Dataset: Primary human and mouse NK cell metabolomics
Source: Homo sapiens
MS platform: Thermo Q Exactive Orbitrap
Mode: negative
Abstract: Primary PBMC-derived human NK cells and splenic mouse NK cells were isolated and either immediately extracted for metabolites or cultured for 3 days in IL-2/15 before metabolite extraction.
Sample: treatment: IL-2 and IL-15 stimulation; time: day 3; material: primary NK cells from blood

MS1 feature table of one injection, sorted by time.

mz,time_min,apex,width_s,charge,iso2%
84.007,12.23,1.2e4,112,-,-
148.951,12.23,1.2e4,266,-,-
120.044,12.23,1.1e4,171,-,-
413.159,12.29,8.4e4,27,-,-
222.083,12.29,4.8e4,27,-,-
406.900,12.29,3.5e4,147,-,-
431.157,12.29,3.4e4,27,-,-
293.052,12.29,2.6e4,27,-,-
194.032,12.29,2.4e4,27,-,-
409.080,12.29,2.0e4,27,-,-
649.257,12.29,2.0e4,16,-,-
558.238,12.29,1.8e4,16,-,-
671.250,12.29,1.8e4,16,-,-
347.067,12.29,1.7e4,16,-,-
261.057,12.29,1.7e4,27,-,-
173.044,12.29,1.6e4,242,-,-
135.028,12.29,1.5e4,81,-,-
257.085,12.29,1.3e4,17,-,-
287.051,12.29,1.2e4,27,-,-
275.038,12.29,1.2e4,23,-,-
406.159,12.29,1.2e4,23,-,-
235.132,12.29,1.2e4,78,-,-
461.157,12.29,1.1e4,91,-,-
163.060,12.29,1.1e4,160,-,-
475.160,12.29,1.1e4,20,-,-
213.184,12.29,1.1e4,235,-,-
241.216,12.29,1.0e4,245,-,-
253.075,12.34,8.7e4,33,-,-
362.146,12.34,7.1e4,33,1,-
295.032,12.34,4.7e4,34,-,-
155.945,12.34,3.6e4,84,-,-
315.043,12.34,3.6e4,24,-,-
262.076,12.34,3.3e4,30,-,-
279.067,12.34,3.1e4,37,-,-
365.190,12.34,2.1e4,27,-,-
497.143,12.34,1.9e4,23,-,-
238.091,12.34,1.8e4,27,-,-
284.070,12.34,1.7e4,30,-,-
315.031,12.34,1.7e4,34,-,-
407.046,12.34,1.6e4,27,-,-
196.082,12.34,1.3e4,20,-,-
278.053,12.34,1.2e4,30,-,-
255.073,12.34,1.2e4,27,-,-
244.078,12.34,1.1e4,20,-,-
166.059,12.34,1.1e4,134,-,-
409.093,12.34,1.1e4,23,-,-
301.049,12.40,1.1e5,24,-,-
232.923,12.40,6.5e4,105,-,-
319.047,12.40,4.7e4,20,-,-
335.024,12.40,3.3e4,20,-,-
341.041,12.40,3.0e4,30,-,-
384.128,12.40,2.6e4,37,-,-
407.012,12.40,2.1e4,14,-,-
317.022,12.40,2.1e4,34,-,-
337.025,12.40,1.7e4,34,-,-
400.996,12.40,1.5e4,17,-,-
377.036,12.40,1.5e4,30,-,-
199.096,12.40,1.0e4,232,-,-
313.002,12.46,1.3e4,41,-,-
136.941,12.51,4.8e4,102,-,-
116.922,12.51,1.2e4,20,-,-
136.990,12.51,9.6e3,130,-,-
269.247,12.51,8.1e3,137,-,-
272.882,12.57,2.1e5,181,-,-
342.042,12.57,1.7e5,14,-,-
240.050,12.57,1.3e5,17,-,-
364.024,12.57,6.2e4,10,-,-
273.882,12.57,4.7e4,177,-,-
252.980,12.57,2.0e4,107,-,-
350.858,12.57,1.9e4,51,-,-
274.879,12.63,2.0e4,174,-,-
116.922,12.63,1.7e4,62,-,-
166.045,12.63,1.2e4,37,-,-
219.938,12.63,1.0e4,137,-,-
266.037,12.63,8.4e3,107,-,-
124.006,12.63,8.0e3,51,-,-
177.901,12.63,6.9e3,44,-,-
313.929,12.63,6.5e3,41,-,-
220.935,12.68,3.5e4,131,-,-
132.983,12.68,3.3e4,134,-,-
136.948,12.68,2.4e4,137,-,-
234.982,12.68,1.5e4,144,-,-
136.960,12.68,8.4e3,110,-,-
94.982,12.68,7.1e3,27,-,-
268.070,12.74,1.9e4,131,-,-
83.023,12.74,1.6e4,79,-,-
213.000,12.74,1.2e4,123,-,-
150.936,12.74,1.1e4,131,-,-
110.034,12.74,8.9e3,76,-,-
122.032,12.74,8.5e3,62,-,-
190.917,12.74,8.0e3,117,-,-
256.914,12.74,5.4e3,17,-,-
320.894,12.80,2.1e4,137,-,-
196.927,12.80,1.0e4,110,-,-
136.039,12.80,7.7e3,127,-,-
226.107,12.80,6.8e3,120,-,-
136.941,12.85,5.2e4,31,-,-
110.938,12.85,2.9e4,116,-,-
298.912,12.85,2.0e4,120,-,-
194.938,12.85,1.8e4,130,-,-
